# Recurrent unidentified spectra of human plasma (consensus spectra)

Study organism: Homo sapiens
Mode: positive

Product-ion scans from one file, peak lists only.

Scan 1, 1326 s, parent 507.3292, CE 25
104.1069	189
133.0857	52
184.0732	157
217.0315	60
331.2246	134
331.2603	101
507.3291	9999

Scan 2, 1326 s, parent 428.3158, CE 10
158.0800	63
189.1629	86
215.1786	104
238.1428	51
332.2212	81
346.1083	60
346.2373	251
353.2836	182
398.7617	118
428.3156	9999

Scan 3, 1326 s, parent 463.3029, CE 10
462.2591	70
463.2284	319
463.2676	819
463.3026	9999

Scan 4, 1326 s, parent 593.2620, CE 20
308.1246	9999
309.1279	665
326.1353	225
349.1511	1503

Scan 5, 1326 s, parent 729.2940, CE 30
86.0943	359
146.9789	206
184.0715	4587
195.0610	2228
213.0716	991
281.0980	8334
282.1013	504
299.1086	2531
337.2720	205
367.1350	9999
368.1384	878
385.1457	5371
386.1492	447
453.1721	7734
454.1754	836
471.1826	4399
472.1859	410
539.2092	3645
540.2124	511
545.5091	296
557.2199	2107
558.2239	296
625.2461	1723
626.2499	284
643.2567	1288
644.2599	219
729.2939	5429

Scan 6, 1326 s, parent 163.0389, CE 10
93.0697	67
107.0855	87
113.9636	152
121.0284	98
121.1012	75
122.0712	82
163.0389	9999

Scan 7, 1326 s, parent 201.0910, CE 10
96.9610	68
114.9715	137
115.9793	51
117.9595	69
131.9742	68
145.1013	57
154.9418	73
158.9613	615
159.0804	562
159.9694	860
160.9648	114
172.9522	131
176.9722	107
177.9574	101
177.9807	146
182.9619	67
195.9684	118
201.0911	9999

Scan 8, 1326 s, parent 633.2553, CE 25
70.0651	315
84.0808	323
86.0964	814
87.0440	403
89.0598	587
104.1071	1929
133.0859	657
184.0734	9999
199.0210	353
205.0974	444
217.0318	1260
264.2688	2220
265.2723	568
282.2795	435
286.1302	329
291.2325	340
299.1388	7079
300.1435	626
301.1181	1628
315.1338	1297
317.1129	341
327.1346	530
392.3891	437
427.1491	1032
429.1660	1158
457.3293	1400
614.6229	519
633.2559	940

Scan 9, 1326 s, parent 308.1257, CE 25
60.0444	496
95.0854	691
109.1011	561
129.0730	1001
171.1195	579
184.8848	758
194.0387	479
197.0468	617
199.0427	628
202.8956	4692
220.9061	9999
221.9060	694
223.8711	767
225.9119	890
238.9173	2337
243.9225	2261
244.9234	501
248.9021	594
255.8812	671
256.8817	719
257.8763	4372
262.8818	464
266.8680	732
266.9404	483
280.8930	704
285.8702	543
289.9293	685
308.1259	6122

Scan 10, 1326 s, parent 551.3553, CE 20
109.0282	81
133.0854	99
184.0729	171
375.2870	178
452.2476	167
453.2503	718
454.2519	99
471.2600	172
551.3556	9999

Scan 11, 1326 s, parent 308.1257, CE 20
76.0392	280
81.0695	63
95.0853	255
130.9591	60
147.0802	74
147.1103	65
163.0387	713
164.0756	57
189.0941	57
208.0952	340
214.1667	61
215.1790	420
232.1773	413
246.0753	61
251.0697	453
308.1255	9999

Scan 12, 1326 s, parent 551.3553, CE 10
453.2484	113
551.3555	9999
